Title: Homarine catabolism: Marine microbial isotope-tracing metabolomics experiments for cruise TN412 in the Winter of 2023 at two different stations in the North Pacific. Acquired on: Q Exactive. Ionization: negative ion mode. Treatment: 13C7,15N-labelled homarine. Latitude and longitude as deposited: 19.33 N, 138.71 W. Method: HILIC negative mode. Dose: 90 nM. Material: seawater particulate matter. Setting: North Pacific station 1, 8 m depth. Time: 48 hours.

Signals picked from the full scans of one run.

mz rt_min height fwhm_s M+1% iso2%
129.055 12.05 4.9e4 27 - -
61.002 12.06 2.1e5 3 - -
441.037 12.06 6.0e4 9 - -
114.934 12.06 2.6e4 5 - -
124.029 12.06 2.4e4 8 - -
146.058 12.08 5.1e4 12 - -
609.189 12.11 8.2e4 6 - -
148.112 12.11 4.3e4 52 - -
158.007 12.12 2.4e5 215 - -
331.115 12.12 3.7e4 7 - -
212.876 12.12 3.3e4 7 - -
61.036 12.14 7.5e4 22 - -
228.069 12.14 2.9e4 10 - -
72.992 12.16 4.3e4 15 - -
214.080 12.17 1.6e5 46 - -
283.638 12.17 5.0e4 214 - -
235.121 12.17 4.3e4 7 - -
175.061 12.17 3.1e4 6 - -
173.045 12.19 1.1e5 22 - -
131.045 12.19 1.1e5 10 - -
109.040 12.19 5.2e4 5 - -
379.083 12.19 4.5e4 8 - -
135.970 12.19 4.0e4 56 - -
363.091 12.20 1.7e5 11 - -
385.073 12.20 9.2e4 9 - -
149.067 12.20 4.8e4 9 - -
72.008 12.20 3.3e4 13 - -
135.029 12.20 2.6e4 7 - -
141.001 12.22 1.2e5 97 - -
377.086 12.22 1.1e5 10 - -
404.105 12.22 9.8e4 13 - -
210.059 12.22 9.0e4 23 - -
157.011 12.22 3.9e4 28 - -
219.051 12.23 1.5e5 10 - -
134.972 12.23 5.7e4 32 - -
112.998 12.23 4.7e4 21 - -
113.023 12.23 3.2e4 12 - -
222.915 12.25 1.3e5 33 - -
215.010 12.25 4.3e4 5 - -
167.057 12.25 4.0e4 29 - -
211.278 12.25 3.5e4 42 - -
214.081 12.26 1.7e5 7 - -
262.908 12.26 7.4e4 26 - -
226.946 12.26 2.5e4 6 - -
334.897 12.28 5.7e4 32 - -
72.992 12.28 4.5e4 9 - -
212.876 12.28 3.7e4 10 - -
206.046 12.29 4.6e4 31 - -
165.040 12.29 3.8e4 6 - -
328.880 12.31 4.9e4 32 - -
114.019 12.31 3.3e4 6 - -
228.932 12.33 1.9e5 33 - -
194.939 12.33 9.6e4 22 - -
235.121 12.33 4.4e4 35 - -
312.012 12.33 4.0e4 29 - -
156.942 12.34 1.6e5 33 - -
61.027 12.34 8.8e4 21 - -
346.056 12.36 1.1e5 14 - -
400.868 12.36 4.5e4 8 - -
140.965 12.36 3.8e4 17 - -
188.939 12.37 2.1e5 33 - -
294.904 12.37 8.0e4 29 - -
83.024 12.39 1.5e5 5 - -
65.013 12.39 5.9e4 6 - -
244.906 12.39 5.5e4 20 - -
144.975 12.39 4.9e4 15 - -
234.932 12.39 3.6e4 21 - -
146.045 12.40 1.6e5 9 - -
166.957 12.40 1.1e5 31 - -
80.916 12.40 7.7e4 41 - -
111.019 12.40 2.5e4 7 - -
77.968 12.42 3.8e4 11 - -
61.027 12.45 6.2e4 16 - -
339.905 12.48 3.4e4 43 - -
278.001 12.48 3.3e4 8 - -
168.050 12.48 3.2e4 13 - -
406.903 12.48 2.7e4 7 - -
115.920 12.48 2.4e4 6 - -
122.967 12.50 2.2e5 29 - -
231.060 12.50 6.5e4 8 - -
271.974 12.50 5.5e4 9 - -
144.027 12.50 4.5e4 12 - -
231.981 12.51 7.3e4 9 - -
74.024 12.53 1.2e5 13 - -
189.012 12.53 5.9e4 8 - -
126.016 12.53 4.3e4 7 - -
284.268 12.53 3.8e4 31 - -
337.947 12.53 3.8e4 7 - -
199.985 12.53 2.6e4 8 - -
146.965 12.54 6.1e4 30 - -
107.035 12.54 6.0e4 13 - -
188.056 12.54 5.2e4 10 - -
175.061 12.54 4.0e4 22 - -
124.074 12.54 2.8e4 10 - -
145.050 12.56 1.4e5 10 - -
146.024 12.56 5.4e4 95 - -
166.009 12.56 3.5e4 8 - -
71.013 12.56 3.1e4 11 - -
214.048 12.60 1.2e5 11 - -
114.933 12.60 3.2e4 30 - -
140.965 12.60 2.7e4 9 - -
174.889 12.62 4.8e4 10 - -
212.876 12.62 3.3e4 21 - -
328.925 12.62 3.2e4 4 - -
96.984 12.62 3.2e4 10 - -
313.985 12.65 6.0e4 16 - -
174.041 12.65 5.0e4 16 - -
101.060 12.67 1.7e5 130 - -
134.894 12.67 1.2e5 13 - -
273.992 12.67 1.1e5 17 - -
256.236 12.67 6.0e4 46 - -
86.024 12.67 5.0e4 36 - -
199.170 12.70 4.1e4 26 - -
61.002 12.71 2.2e5 6 - -
83.024 12.71 1.4e5 4 - -
107.035 12.71 9.8e4 9 - -
91.029 12.71 8.8e4 6 - -
150.058 12.71 8.4e4 9 - -
150.052 12.71 8.2e4 9 - -
129.031 12.71 7.3e4 9 - -
133.051 12.71 5.5e4 11 - -
151.056 12.73 8.5e4 8 - -
202.003 12.73 5.6e4 15 - -
107.065 12.73 4.6e4 6 - -
134.048 12.73 4.1e4 7 - -
208.020 12.74 2.1e5 16 - -
315.082 12.74 1.9e5 7 - -
149.055 12.74 1.8e5 7 - -
337.063 12.74 1.5e5 7 - -
359.045 12.74 1.1e5 9 - -
103.052 12.74 7.0e4 11 - -
149.049 12.74 6.6e4 10 - -
106.068 12.74 4.6e4 9 - -
231.023 12.74 4.2e4 8 - -
184.002 12.74 3.1e4 10 - -
181.014 12.76 1.1e5 10 - -
61.007 12.78 3.8e4 5 - -
137.023 12.78 3.0e4 7 - -
169.024 12.79 8.9e4 9 - -
170.034 12.79 2.8e4 9 - -
194.997 12.81 1.7e5 10 - -
214.081 12.81 1.6e5 34 - -
61.115 12.81 1.5e5 22 - -
131.082 12.81 9.7e4 10 - -
61.027 12.81 7.1e4 14 - -
379.957 12.81 4.7e4 16 - -
61.004 12.81 3.7e4 18 - -
61.017 12.82 1.2e5 7 - -
174.088 12.82 8.4e4 11 - -
193.071 12.82 7.3e4 8 - -
239.140 12.85 2.8e4 9 - -
131.034 12.87 1.7e5 12 - -
361.019 12.88 4.3e4 5 - -
160.061 12.88 4.1e4 10 - -
61.010 12.88 3.8e4 9 - -
339.037 12.90 7.2e4 7 - -
165.040 12.90 3.3e4 37 - -
243.049 12.91 3.8e4 12 - -
96.987 12.91 2.9e4 9 - -
154.011 12.99 2.5e5 10 - -
133.026 12.99 6.8e4 8 - -
109.040 13.01 1.1e5 10 - -
88.039 13.03 1.4e5 9 - -
194.004 13.03 1.4e5 10 - -
187.987 13.03 2.4e4 9 - -
161.045 13.04 1.4e5 14 - -
341.109 13.04 8.7e4 16 - -
259.977 13.04 8.3e4 12 - -
61.027 13.04 7.2e4 27 - -
61.002 13.06 2.4e5 6 - -
227.104 13.06 5.5e4 9 - -
167.057 13.06 5.0e4 46 - -
299.969 13.06 4.5e4 11 - -
74.990 13.06 3.1e4 7 - -
199.170 13.09 4.2e4 79 - -
194.939 13.10 3.2e4 6 - -
61.002 13.12 2.3e5 5 - -
196.935 13.12 2.9e4 13 - -
99.044 13.12 2.8e4 9 - -
191.056 13.14 5.7e4 11 - -
415.147 13.15 2.9e4 7 - -
124.028 13.15 2.2e4 9 - -
100.985 13.17 2.0e5 130 - -
212.018 13.17 4.8e4 117 - -
310.878 13.17 4.0e4 52 - -
96.987 13.17 3.3e4 12 - -
128.034 13.17 2.4e4 10 - -
61.017 13.18 7.8e4 11 - -
272.019 13.18 3.6e4 18 - -
214.082 13.20 1.5e5 14 - -
141.001 13.20 1.0e5 32 - -
246.930 13.20 3.4e4 8 - -
148.112 13.22 4.0e4 39 - -
134.972 13.22 3.7e4 12 - -
312.011 13.22 3.6e4 14 - -
82.960 13.22 3.3e4 24 - -
268.925 13.22 3.3e4 7 - -
339.905 13.25 3.1e4 8 - -
144.975 13.27 6.7e4 26 - -
171.006 13.27 6.0e4 16 - -
